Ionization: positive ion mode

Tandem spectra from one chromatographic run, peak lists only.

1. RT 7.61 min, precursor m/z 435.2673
m/z RA
435.2668 1000
425.7987 96
425.2939 73
425.1440 117
323.1447 256
282.2778 487
264.2709 75
249.0412 86
205.0107 99
204.0746 76
180.1372 298
179.1509 79
160.0455 99
147.0365 256

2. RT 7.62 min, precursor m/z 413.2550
m/z RA
413.2551 1000
411.3495 64
381.1223 66
301.1304 208
293.0685 69
249.0430 54
222.0154 51
205.0144 82
204.0731 106
182.0592 81
160.0452 82
147.0374 71
138.0324 49
99.1150 40

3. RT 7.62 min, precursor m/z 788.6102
m/z RA
788.6085 1000
786.8339 47
786.5033 35
785.5084 29
772.7635 30
772.5989 52
771.5837 97
185.0720 26
184.0730 464
177.1125 59
133.0854 179
131.0714 30
89.0577 174
85.0992 36

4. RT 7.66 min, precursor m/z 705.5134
m/z RA
705.5126 1000
702.5668 6

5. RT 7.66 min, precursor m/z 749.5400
m/z RA
749.5392 1000
747.5698 9
747.5208 9
747.4534 10
746.5865 7
746.4781 6
745.5910 8
729.4554 6
725.7610 8
205.0164 6
184.0700 6
177.1148 10

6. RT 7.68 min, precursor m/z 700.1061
m/z RA
700.1027 1000
698.4502 158
697.4753 25
693.1121 31
692.7840 28
683.5266 49
681.7364 20
265.1635 19
205.0167 19
177.1127 43
166.0874 24
144.0767 23
133.0855 54
89.0581 84

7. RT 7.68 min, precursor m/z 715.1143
m/z RA
715.1141 1000
713.4612 219
713.1243 156
711.5403 27
711.4183 25
708.1117 33
707.4606 27
699.7237 42
698.5582 26
177.1114 42
160.0438 25
144.0793 32
133.0840 65
89.0555 37

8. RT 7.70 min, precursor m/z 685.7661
m/z RA
685.7637 1000
684.1081 190
683.7750 197
682.7933 19
678.4318 31
678.0981 28
650.3976 26
649.3979 59
205.0146 19
177.1123 26
166.0915 29
138.0309 26
133.0846 38
89.0573 20

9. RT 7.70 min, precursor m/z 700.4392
m/z RA
700.4382 1000
698.7839 176
698.4520 181
697.4662 37
692.7748 41
685.3853 25
681.7250 27
309.1947 19
232.1318 22
144.0734 20
141.1618 19
133.0854 46
117.0889 38
89.0577 47

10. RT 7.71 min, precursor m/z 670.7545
m/z RA
670.7534 1000
669.1018 133
667.7796 21
667.4531 18
663.7644 24
232.1299 28
221.1370 15
188.1016 33
182.0572 15
177.1139 25
166.0882 20
144.0777 24
133.0862 42
89.0580 47

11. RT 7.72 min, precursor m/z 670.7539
m/z RA
670.7512 1000
669.1018 148
667.7955 19
667.7211 20
667.0636 22
663.7717 26
655.3608 19
336.2580 19
188.1064 20
177.1088 32
166.0906 52
144.0755 20
133.0838 42
89.0575 50

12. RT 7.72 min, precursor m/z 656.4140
m/z RA
656.4122 1000
654.7577 104
654.4230 153
649.0812 26
648.7433 18
358.2681 16
336.2549 15
221.1387 17
188.1031 39
177.1124 37
166.0897 22
144.0771 17
133.0850 57
89.0582 35

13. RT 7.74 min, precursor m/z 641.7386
m/z RA
641.7365 1000
640.0864 101
639.7527 151
634.4086 45
634.0815 30
606.3721 18
605.3661 43
254.1444 22
188.1052 25
182.0600 17
177.1129 37
166.0859 19
133.0849 42
89.0579 43

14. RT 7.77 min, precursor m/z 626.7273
m/z RA
626.7262 1000
625.0731 123
624.7196 17
624.0365 62
623.0328 107
619.7321 29
619.4016 35
210.1171 21
188.1020 22
177.1121 47
166.0892 26
144.0762 19
133.0852 37
89.0577 52

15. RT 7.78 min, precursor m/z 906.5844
m/z RA
906.5833 1000
904.6098 167
904.1055 146
903.5720 10
874.0716 9
873.5827 7
377.2121 8
265.1679 8
221.1382 12
188.1019 7
177.1116 11
144.0775 11
133.0861 19
89.0587 14

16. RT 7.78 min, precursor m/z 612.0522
m/z RA
612.0511 1000
610.3999 74
605.3957 18
605.0538 31
604.7205 26
232.1283 21
210.1165 23
205.0151 23
188.1041 31
177.1125 23
166.0892 30
144.0761 21
133.0848 39
89.0576 58

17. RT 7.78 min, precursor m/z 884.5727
m/z RA
884.5704 1000
882.5931 138
882.0915 135
881.6127 12
880.6080 12
874.5781 6
874.0853 8
873.5792 7
333.1887 8
309.1915 6
221.1359 6
177.1104 7
133.0850 24
89.0569 19

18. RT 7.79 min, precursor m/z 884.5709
m/z RA
884.5704 1000
882.5956 174
882.0914 165
881.6119 21
880.6105 38
874.0688 5
873.5837 9
377.2188 5
177.1128 10
144.0779 5
133.0850 10
89.0579 20

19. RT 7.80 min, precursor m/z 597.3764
m/z RA
597.3751 1000
595.7192 64
595.3619 21
590.3804 27
254.1453 19
232.1272 20
210.1177 22
188.1026 24
177.1120 31
166.0901 35
144.0765 27
133.0844 41
89.0579 53
85.1002 16

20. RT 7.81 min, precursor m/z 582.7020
m/z RA
582.7009 1000
581.0479 68
575.7054 25
575.3726 19
232.1291 33
210.1172 24
205.0138 19
188.1037 34
177.1119 60
166.0891 33
160.0447 24
144.0773 21
133.0849 75
89.0569 48

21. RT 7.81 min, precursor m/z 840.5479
m/z RA
840.5435 1000
838.5659 115
838.0662 119
837.5811 16
836.5836 33
830.0535 6
341.3436 7
265.1642 6
243.1522 6
221.1382 16
184.0750 7
177.1118 18
133.0860 27
89.0586 19

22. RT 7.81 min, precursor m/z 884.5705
m/z RA
884.5709 1000
882.5988 248
882.0986 180
881.6124 365
880.6086 719
879.6051 27
857.5096 28
852.0627 27
851.5695 39

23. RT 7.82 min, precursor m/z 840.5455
m/z RA
840.5440 1000
838.5670 155
838.0653 156
837.5845 25
836.5805 52
830.0531 7
829.5521 7
221.1379 6
184.0720 6
177.1114 8
144.0787 5
133.0852 17
117.0912 5
89.0574 13

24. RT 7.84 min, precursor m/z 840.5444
m/z RA
840.5440 1000
838.5714 145
838.0678 144
837.5847 157
836.5806 341
835.5811 12
830.0576 12
807.5358 11
177.1115 10
133.0847 18

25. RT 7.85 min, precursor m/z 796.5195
m/z RA
796.5181 1000
794.5421 185
794.0393 194
793.5564 58
792.5538 107
786.0287 12
785.5255 14
341.3432 9
265.1660 9
243.1522 8
221.1393 18
177.1126 20
133.0853 24
89.0579 17

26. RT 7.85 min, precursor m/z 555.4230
m/z RA
555.4235 1000
553.6850 188
553.3483 252
397.3640 8
396.3591 20
333.1898 8
205.0158 12
204.0701 10
177.1141 8
147.0377 9
133.0861 14
130.0979 16
113.0688 10
89.0572 13

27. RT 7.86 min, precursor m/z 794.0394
m/z RA
794.0396 168
791.5516 1000

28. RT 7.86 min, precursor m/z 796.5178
m/z RA
796.5176 1000
794.5422 187
794.0399 190
793.5573 100
792.5535 196
786.0296 9
785.5267 14
764.0182 6
763.5172 7
221.1399 8
177.1125 12
133.0855 16
89.0579 11

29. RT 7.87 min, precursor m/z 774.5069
m/z RA
774.5040 1000
772.5288 113
772.0258 128
764.0121 7
763.5105 11
312.2995 8
311.2951 10
265.1657 8
243.1533 8
221.1384 12
199.1251 7
177.1124 19
133.0852 30
89.0577 24

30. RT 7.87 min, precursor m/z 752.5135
m/z RA
751.0107 185
750.5175 479
750.0120 523
749.5310 714
748.5268 1000
287.1801 85
265.1650 158
243.1509 100
221.1384 148
199.1245 108
177.1110 182
133.0848 337
89.0576 317
87.0428 70
